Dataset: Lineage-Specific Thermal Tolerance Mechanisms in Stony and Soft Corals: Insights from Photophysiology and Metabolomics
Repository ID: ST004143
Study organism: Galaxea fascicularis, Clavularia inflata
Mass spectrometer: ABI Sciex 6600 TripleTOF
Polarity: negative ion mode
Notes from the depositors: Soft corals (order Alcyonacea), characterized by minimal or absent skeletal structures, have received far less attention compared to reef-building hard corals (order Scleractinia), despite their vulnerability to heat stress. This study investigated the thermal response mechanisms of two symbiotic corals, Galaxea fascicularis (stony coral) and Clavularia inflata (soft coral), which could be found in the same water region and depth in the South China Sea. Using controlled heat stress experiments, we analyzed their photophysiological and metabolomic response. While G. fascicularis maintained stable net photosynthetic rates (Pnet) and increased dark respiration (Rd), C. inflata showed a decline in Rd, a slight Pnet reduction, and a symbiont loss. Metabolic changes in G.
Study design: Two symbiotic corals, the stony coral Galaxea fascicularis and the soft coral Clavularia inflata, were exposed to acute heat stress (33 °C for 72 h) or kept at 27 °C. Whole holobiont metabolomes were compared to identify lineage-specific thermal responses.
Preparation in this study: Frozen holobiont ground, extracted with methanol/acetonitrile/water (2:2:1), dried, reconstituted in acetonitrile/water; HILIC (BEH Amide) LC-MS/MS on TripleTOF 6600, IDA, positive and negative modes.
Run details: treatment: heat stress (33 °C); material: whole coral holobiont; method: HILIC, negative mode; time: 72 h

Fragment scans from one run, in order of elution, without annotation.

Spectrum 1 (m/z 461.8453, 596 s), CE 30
mz | Relative intensity (%)
--- | ---
318.895 | 100.0
362.892 | 22.3
381.852 | 45.8
425.827 | 24.9
425.853 | 92.5
425.888 | 24.9
443.820 | 20.8
443.842 | 17.0
443.855 | 25.4
443.892 | 17.0

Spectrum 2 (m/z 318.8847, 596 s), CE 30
mz | Relative intensity (%)
--- | ---
42.999 | 21.9
116.931 | 41.9
145.062 | 37.3
198.966 | 31.8
238.885 | 52.2
258.916 | 59.4
260.917 | 36.4
274.877 | 20.8
282.957 | 100.0
300.893 | 17.4

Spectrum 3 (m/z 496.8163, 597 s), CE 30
mz | Relative intensity (%)
--- | ---
396.867 | 23.5
416.822 | 44.8
418.849 | 21.4
442.784 | 12.7
442.877 | 22.9
460.796 | 18.2
460.818 | 42.9
460.851 | 19.5
478.807 | 100.0
478.837 | 16.9

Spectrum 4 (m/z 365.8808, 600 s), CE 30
mz | Relative intensity (%)
--- | ---
61.989 | 83.9
248.984 | 53.8
280.905 | 100.0
285.032 | 21.6

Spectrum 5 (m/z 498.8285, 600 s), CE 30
mz | Relative intensity (%)
--- | ---
248.974 | 63.0
400.808 | 8.4
400.831 | 12.1
418.794 | 9.5
444.778 | 17.7
444.834 | 17.7
444.848 | 29.4
462.789 | 24.0
462.813 | 100.0
480.795 | 45.9

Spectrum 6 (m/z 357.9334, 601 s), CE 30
mz | Relative intensity (%)
--- | ---
61.988 | 100.0
258.920 | 48.6
339.875 | 3.5

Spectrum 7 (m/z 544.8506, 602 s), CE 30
mz | Relative intensity (%)
--- | ---
265.143 | 24.7
423.858 | 14.9
444.824 | 15.7
444.842 | 16.2
466.878 | 22.2
468.862 | 18.2
490.890 | 22.7
508.877 | 35.2
526.830 | 100.0
526.850 | 36.4

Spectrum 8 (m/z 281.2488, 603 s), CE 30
mz | Relative intensity (%)
--- | ---
43.000 | 4.1
59.015 | 7.0
61.991 | 8.3
72.992 | 5.2
185.153 | 4.9
200.965 | 4.7
214.916 | 21.1
218.926 | 7.2
226.955 | 9.1
281.248 | 100.0

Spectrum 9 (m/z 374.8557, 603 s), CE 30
mz | Relative intensity (%)
--- | ---
59.015 | 100.0
60.017 | 10.8
60.997 | 7.3
61.991 | 3.7
114.935 | 10.0
274.892 | 15.4

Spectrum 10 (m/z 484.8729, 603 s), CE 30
mz | Relative intensity (%)
--- | ---
352.862 | 14.2
381.862 | 7.0
404.831 | 7.3
404.889 | 5.8
448.837 | 7.5
448.854 | 13.5
448.918 | 4.6
466.796 | 4.7
466.841 | 10.8
466.874 | 100.0

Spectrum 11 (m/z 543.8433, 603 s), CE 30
mz | Relative intensity (%)
--- | ---
248.978 | 19.1
265.149 | 22.9
266.149 | 15.5
422.858 | 29.4
422.884 | 14.9
440.873 | 25.4
489.815 | 16.1
507.787 | 59.6
507.874 | 32.8
525.830 | 100.0

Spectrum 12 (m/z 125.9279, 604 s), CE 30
mz | Relative intensity (%)
--- | ---
41.999 | 100.0
61.987 | 8.0
95.953 | 5.0

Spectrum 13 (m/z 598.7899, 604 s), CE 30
mz | Relative intensity (%)
--- | ---
518.778 | 8.3
522.814 | 100.0
536.750 | 25.3
536.780 | 16.9
544.781 | 25.5
544.822 | 68.1
562.761 | 64.8
562.780 | 86.5
562.798 | 13.0
580.739 | 8.8

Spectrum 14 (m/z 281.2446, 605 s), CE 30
mz | Relative intensity (%)
--- | ---
59.012 | 3.9
61.989 | 41.7
143.033 | 15.2
174.970 | 3.4
196.904 | 22.7
200.959 | 12.1
214.916 | 53.0
222.987 | 7.6
262.890 | 26.2
281.248 | 100.0

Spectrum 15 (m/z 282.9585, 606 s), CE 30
mz | Relative intensity (%)
--- | ---
41.999 | 4.0
59.016 | 15.4
61.988 | 20.6
85.030 | 4.7
178.978 | 9.1
238.947 | 17.2
239.968 | 3.8
248.976 | 100.0
255.878 | 5.9
282.957 | 24.7

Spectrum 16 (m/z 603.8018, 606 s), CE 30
mz | Relative intensity (%)
--- | ---
500.787 | 47.0
500.844 | 100.0
549.800 | 77.5
549.845 | 71.3
549.880 | 81.9
567.780 | 89.5
567.811 | 85.9
567.837 | 88.6
567.888 | 72.5
585.791 | 87.3

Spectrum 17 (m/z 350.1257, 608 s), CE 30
mz | Relative intensity (%)
--- | ---
96.961 | 7.8
265.146 | 100.0

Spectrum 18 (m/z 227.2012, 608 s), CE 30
mz | Relative intensity (%)
--- | ---
41.997 | 10.8
59.014 | 100.0
61.989 | 13.2
83.013 | 25.4
95.016 | 35.3
123.007 | 71.0
148.979 | 20.4
153.007 | 25.8
166.978 | 29.7
183.004 | 71.6

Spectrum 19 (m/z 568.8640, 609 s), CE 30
mz | Relative intensity (%)
--- | ---
265.143 | 7.2
447.848 | 10.2
447.881 | 10.2
465.871 | 100.0
532.844 | 9.2
550.825 | 37.3
550.869 | 12.4
550.899 | 5.6
551.081 | 5.6
568.856 | 5.7

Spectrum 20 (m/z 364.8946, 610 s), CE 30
mz | Relative intensity (%)
--- | ---
59.014 | 100.0
61.989 | 27.8
112.958 | 10.5
141.089 | 11.7
146.965 | 7.2
261.928 | 12.8
265.143 | 25.7
279.906 | 14.8
302.823 | 10.3
328.917 | 7.2

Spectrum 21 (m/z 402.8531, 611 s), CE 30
mz | Relative intensity (%)
--- | ---
59.015 | 33.5
61.990 | 15.1
232.929 | 33.6
282.958 | 21.1
283.916 | 16.5
317.887 | 34.2
318.906 | 26.2
384.824 | 13.7
384.873 | 100.0
384.930 | 18.8

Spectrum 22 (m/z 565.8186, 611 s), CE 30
mz | Relative intensity (%)
--- | ---
444.844 | 91.7
446.837 | 17.6
485.836 | 13.7
489.854 | 23.4
503.815 | 23.3
503.830 | 22.1
529.766 | 17.4
529.835 | 74.0
547.817 | 100.0
547.867 | 31.9

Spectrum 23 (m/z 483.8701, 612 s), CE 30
mz | Relative intensity (%)
--- | ---
318.884 | 5.3
352.856 | 8.3
362.849 | 9.0
398.869 | 6.7
421.854 | 7.6
422.864 | 4.9
447.851 | 19.6
447.892 | 13.6
465.870 | 100.0
465.921 | 4.3

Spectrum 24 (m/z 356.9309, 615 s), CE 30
mz | Relative intensity (%)
--- | ---
59.014 | 9.1
61.988 | 100.0
257.923 | 32.8
280.904 | 6.2
294.905 | 3.4
338.915 | 4.5

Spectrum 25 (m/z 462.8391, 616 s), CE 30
mz | Relative intensity (%)
--- | ---
59.015 | 9.3
258.929 | 9.7
319.888 | 53.9
341.866 | 11.1
363.893 | 45.9
396.884 | 9.0
400.860 | 9.0
444.838 | 100.0
444.859 | 9.5
444.876 | 23.8

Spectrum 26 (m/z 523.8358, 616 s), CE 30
mz | Relative intensity (%)
--- | ---
61.988 | 38.4
362.908 | 78.2
376.839 | 89.6
376.905 | 39.8
402.868 | 41.2
420.848 | 100.0
447.872 | 48.9
469.868 | 44.5
487.795 | 68.0
487.847 | 45.3

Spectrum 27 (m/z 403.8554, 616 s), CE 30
mz | Relative intensity (%)
--- | ---
43.000 | 11.1
59.013 | 9.9
61.988 | 26.3
266.140 | 10.7
283.928 | 10.3
302.928 | 8.5
318.886 | 62.1
327.939 | 15.2
385.871 | 19.2
385.937 | 100.0

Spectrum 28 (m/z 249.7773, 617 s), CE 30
mz | Relative intensity (%)
--- | ---
249.976 | 100.0
250.008 | 5.6

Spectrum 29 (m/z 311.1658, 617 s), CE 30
mz | Relative intensity (%)
--- | ---
59.012 | 23.2
274.879 | 100.0
311.164 | 39.9

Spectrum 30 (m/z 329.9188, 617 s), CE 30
mz | Relative intensity (%)
--- | ---
197.967 | 5.5
239.913 | 18.1
257.922 | 100.0

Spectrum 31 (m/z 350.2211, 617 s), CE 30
mz | Relative intensity (%)
--- | ---
61.987 | 6.1
96.961 | 5.1
265.147 | 100.0
350.226 | 53.4

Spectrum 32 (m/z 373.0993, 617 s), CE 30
mz | Relative intensity (%)
--- | ---
59.015 | 100.0
61.989 | 6.4
319.071 | 29.1

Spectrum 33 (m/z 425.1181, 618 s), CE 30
mz | Relative intensity (%)
--- | ---
59.013 | 34.8
61.987 | 100.0
146.967 | 99.0
274.879 | 82.7
388.882 | 53.7
388.903 | 53.7

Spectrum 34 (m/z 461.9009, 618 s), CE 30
mz | Relative intensity (%)
--- | ---
146.964 | 11.3
274.880 | 11.6
318.886 | 100.0
340.871 | 21.5
362.874 | 17.8
362.896 | 73.3
400.839 | 9.3
425.849 | 33.7
443.819 | 14.7
443.892 | 24.6

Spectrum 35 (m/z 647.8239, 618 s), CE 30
mz | Relative intensity (%)
--- | ---
500.849 | 13.0
526.836 | 100.0
526.867 | 80.0
593.809 | 70.8
629.809 | 29.2

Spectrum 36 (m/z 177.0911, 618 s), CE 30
mz | Relative intensity (%)
--- | ---
94.979 | 100.0

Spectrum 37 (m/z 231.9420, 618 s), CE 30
mz | Relative intensity (%)
--- | ---
61.989 | 100.0

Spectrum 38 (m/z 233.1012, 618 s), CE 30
mz | Relative intensity (%)
--- | ---
61.988 | 14.5
83.049 | 16.8
136.932 | 32.3
154.950 | 22.9
196.905 | 100.0
214.917 | 60.6

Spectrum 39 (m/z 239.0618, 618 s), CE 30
mz | Relative intensity (%)
--- | ---
78.957 | 35.0
220.877 | 11.7
223.024 | 100.0

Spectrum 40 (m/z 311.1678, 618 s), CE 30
mz | Relative intensity (%)
--- | ---
59.016 | 7.7
274.872 | 100.0
274.889 | 66.7

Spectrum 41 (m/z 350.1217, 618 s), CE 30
mz | Relative intensity (%)
--- | ---
265.148 | 100.0

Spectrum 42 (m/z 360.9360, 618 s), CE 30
mz | Relative intensity (%)
--- | ---
43.001 | 4.1
59.012 | 33.5
61.994 | 44.1
257.928 | 100.0
265.140 | 30.4

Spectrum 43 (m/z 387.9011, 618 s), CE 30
mz | Relative intensity (%)
--- | ---
92.927 | 100.0

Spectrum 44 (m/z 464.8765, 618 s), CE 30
mz | Relative intensity (%)
--- | ---
61.990 | 41.4
317.885 | 23.4
361.897 | 100.0
361.917 | 37.5
446.828 | 27.8

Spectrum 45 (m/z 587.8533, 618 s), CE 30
mz | Relative intensity (%)
--- | ---
466.860 | 46.0
551.822 | 100.0
569.832 | 50.8
569.859 | 50.8

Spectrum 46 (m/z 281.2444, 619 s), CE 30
mz | Relative intensity (%)
--- | ---
59.014 | 10.2
61.989 | 39.5
96.957 | 5.9
156.918 | 5.9
200.963 | 7.9
214.912 | 33.2
218.920 | 7.0
239.108 | 9.1
262.921 | 13.4
281.248 | 100.0

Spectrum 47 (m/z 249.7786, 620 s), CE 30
mz | Relative intensity (%)
--- | ---
249.979 | 100.0
250.036 | 1.0
250.128 | 1.3

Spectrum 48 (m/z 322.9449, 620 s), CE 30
mz | Relative intensity (%)
--- | ---
59.015 | 58.0
61.989 | 11.5
96.957 | 4.8
143.072 | 5.8
238.954 | 5.0
256.964 | 20.7
265.149 | 100.0
286.912 | 16.4
304.878 | 11.3
304.939 | 76.2

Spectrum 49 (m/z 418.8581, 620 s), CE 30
mz | Relative intensity (%)
--- | ---
59.015 | 49.3
61.988 | 36.7
257.914 | 50.7
318.890 | 36.9
319.886 | 80.6
340.866 | 34.7
340.880 | 44.4
352.862 | 45.1
364.844 | 74.6
400.833 | 100.0

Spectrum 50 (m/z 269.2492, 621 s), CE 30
mz | Relative intensity (%)
--- | ---
41.999 | 32.7
59.015 | 58.2
61.990 | 99.4
94.983 | 24.6
165.012 | 16.2
206.021 | 72.5
250.929 | 100.0

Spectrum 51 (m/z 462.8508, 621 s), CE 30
mz | Relative intensity (%)
--- | ---
258.917 | 40.9
319.882 | 54.5
363.887 | 42.0
363.908 | 16.1
384.865 | 19.9
396.858 | 18.6
426.844 | 24.5
426.884 | 15.7
444.798 | 10.7
444.846 | 100.0

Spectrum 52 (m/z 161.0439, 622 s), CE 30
mz | Relative intensity (%)
--- | ---
125.906 | 100.0

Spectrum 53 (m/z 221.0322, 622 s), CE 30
mz | Relative intensity (%)
--- | ---
59.014 | 86.1
154.947 | 46.5
178.983 | 100.0
206.130 | 17.9

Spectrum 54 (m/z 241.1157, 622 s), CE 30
mz | Relative intensity (%)
--- | ---
42.999 | 16.7
61.989 | 100.0

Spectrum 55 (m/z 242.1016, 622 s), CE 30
mz | Relative intensity (%)
--- | ---
61.989 | 100.0

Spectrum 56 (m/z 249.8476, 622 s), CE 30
mz | Relative intensity (%)
--- | ---
235.125 | 100.0

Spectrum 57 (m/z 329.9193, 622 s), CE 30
mz | Relative intensity (%)
--- | ---
61.987 | 6.1
257.914 | 15.6
257.926 | 100.0

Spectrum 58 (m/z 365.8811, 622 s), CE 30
mz | Relative intensity (%)
--- | ---
61.990 | 70.1
126.054 | 100.0

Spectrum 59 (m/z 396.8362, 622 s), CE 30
mz | Relative intensity (%)
--- | ---
59.015 | 49.3
378.850 | 100.0

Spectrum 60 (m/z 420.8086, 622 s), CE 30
mz | Relative intensity (%)
--- | ---
59.014 | 43.9
116.930 | 98.9
305.817 | 100.0
317.903 | 61.2
